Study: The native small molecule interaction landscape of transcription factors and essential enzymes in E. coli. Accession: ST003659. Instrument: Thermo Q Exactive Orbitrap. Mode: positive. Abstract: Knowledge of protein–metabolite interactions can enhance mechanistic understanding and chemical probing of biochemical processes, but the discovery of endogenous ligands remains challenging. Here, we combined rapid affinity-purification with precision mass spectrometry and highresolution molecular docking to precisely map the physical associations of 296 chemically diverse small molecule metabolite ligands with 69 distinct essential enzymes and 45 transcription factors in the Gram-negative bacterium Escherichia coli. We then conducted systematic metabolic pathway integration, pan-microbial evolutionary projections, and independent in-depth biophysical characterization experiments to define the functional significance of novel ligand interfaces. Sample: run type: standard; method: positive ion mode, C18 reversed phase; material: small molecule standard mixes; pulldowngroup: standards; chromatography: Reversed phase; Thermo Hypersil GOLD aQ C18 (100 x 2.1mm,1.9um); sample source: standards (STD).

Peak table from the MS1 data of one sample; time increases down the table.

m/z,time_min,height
297.083,4.93,2.0e5
395.241,4.93,1.1e5
411.094,4.93,8.3e4
281.052,4.93,6.9e4
355.249,4.93,6.0e4
300.061,4.93,5.1e4
313.078,4.93,4.6e4
299.163,4.93,4.3e4
349.182,4.93,4.2e4
298.082,4.93,3.7e4
227.022,4.93,3.2e4
239.059,4.93,2.8e4
297.047,4.93,2.6e4
181.071,4.93,2.6e4
213.113,4.93,2.0e4
399.251,4.95,8.2e4
285.185,4.95,3.3e4
405.264,4.95,3.1e4
303.196,4.95,2.8e4
241.198,4.95,2.2e4
437.311,4.95,1.8e4
309.936,4.95,1.8e4
256.235,4.96,2.4e4
296.230,4.96,2.2e4
447.167,4.96,2.2e4
155.070,4.96,1.9e4
206.167,4.98,2.5e5
304.300,4.98,1.9e5
462.395,4.98,7.0e4
379.247,5.00,3.0e4
481.401,5.00,2.0e4
349.200,5.00,2.0e4
442.332,5.02,1.5e5
460.343,5.02,1.2e5
519.144,5.02,8.8e4
478.353,5.02,7.7e4
500.336,5.02,5.3e4
339.289,5.02,4.3e4
297.205,5.02,4.1e4
269.175,5.02,2.0e4
